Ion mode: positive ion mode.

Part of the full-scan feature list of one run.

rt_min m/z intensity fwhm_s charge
17.61 186.150 3.0e1 9 -
17.61 462.853 2.3e1 5 -
17.61 508.934 2.1e1 5 -
17.61 102.094 1.8e1 4 -
17.61 544.479 1.7e1 3 -
17.61 970.698 1.3e1 6 -
17.61 796.780 1.3e1 4 -
17.62 597.616 3.6e1 3 -
17.62 526.533 3.0e1 4 -
17.62 510.495 2.9e1 6 -
17.62 705.839 2.4e1 5 -
17.62 722.431 1.6e1 4 -
17.63 1045.773 3.2e1 5 -
17.63 539.532 2.8e1 5 -
17.63 574.523 2.6e1 5 -
17.63 700.670 2.6e1 6 -
17.63 443.318 1.9e1 2 -
17.63 654.695 1.7e1 4 -
17.64 646.616 4.6e1 3 -
17.64 548.510 3.3e1 7 -
17.64 326.881 3.1e1 8 -
17.64 575.530 2.9e1 6 -
17.64 556.584 2.3e1 7 -
17.64 520.487 2.2e1 4 -
17.64 498.504 2.0e1 5 -
17.64 735.782 1.3e1 4 -
17.65 1382.757 3.3e1 5 -
17.65 841.813 3.2e1 11 -
17.65 708.722 2.4e1 7 -
17.65 939.783 2.4e1 8 -
17.65 615.562 2.3e1 6 -
17.65 525.515 2.0e1 5 -
17.65 984.845 1.8e1 5 -
17.65 1295.689 1.3e1 3 -
17.66 945.837 4.3e1 6 -
17.66 678.676 4.0e1 6 -
17.66 540.536 3.5e1 5 -
17.66 1210.710 3.3e1 9 -
17.66 413.267 3.2e1 4 -
17.66 431.918 3.0e1 6 -
17.66 625.655 2.9e1 4 -
17.66 617.564 2.4e1 3 -
17.66 1045.746 2.3e1 4 -
17.66 510.507 2.1e1 6 -
17.66 1075.756 1.8e1 7 -
17.66 1317.714 1.7e1 4 -
17.66 427.300 1.5e1 4 -
17.66 1246.766 4.3e1 5 -
17.66 1285.786 2.4e1 3 -
17.66 679.691 2.3e1 4 -
17.66 1353.762 2.2e1 3 -
17.66 907.818 1.8e1 4 -
17.66 569.581 1.7e1 5 -
17.66 876.840 1.6e1 5 -
17.66 447.903 1.5e1 9 -
17.66 1754.622 1.4e1 4 -
17.66 1383.733 1.3e1 4 -
17.66 576.920 1.3e1 5 -
17.67 1081.823 4.5e1 8 -
17.67 1006.750 4.3e1 12 -
17.67 1221.754 4.1e1 9 1
17.67 663.663 3.4e1 5 -
17.67 611.627 3.0e1 2 -
17.67 591.575 2.8e1 6 -
17.67 1278.702 2.8e1 5 -
17.67 532.486 2.0e1 6 -
17.67 631.586 1.9e1 4 -
17.67 916.857 1.7e1 5 -
17.67 644.915 1.6e1 6 -
17.68 1013.814 4.3e1 4 -
17.68 688.675 3.2e1 5 -
17.68 1217.789 3.0e1 5 -
17.68 1450.724 2.7e1 6 -
17.68 553.559 2.6e1 5 -
17.68 872.790 1.9e1 5 -
17.68 1076.777 1.8e1 6 -
17.68 1052.818 1.6e1 6 -
17.68 544.484 1.6e1 6 -
17.68 1058.777 1.6e1 6 -
17.68 1347.710 1.5e1 5 -
17.69 1246.751 4.4e1 5 -
17.69 621.608 3.7e1 10 -
17.69 666.814 3.6e1 7 -
17.69 619.578 3.4e1 5 -
17.69 1414.701 2.2e1 3 -
17.69 673.642 2.2e1 6 -
17.70 678.685 3.9e1 6 -
17.70 702.685 3.8e1 10 -
17.70 839.830 2.9e1 4 -
17.70 841.793 2.5e1 3 -
17.70 326.873 2.4e1 4 -
17.70 1249.734 2.1e1 9 -
17.70 1618.672 1.7e1 4 -
17.71 1022.649 4.6e1 17 -
17.71 690.674 4.0e1 7 -
17.71 1382.731 3.6e1 6 -
17.71 661.645 3.2e1 5 -
17.71 546.497 2.8e1 15 -
17.71 909.789 2.7e1 5 -
17.71 547.490 2.4e1 5 -
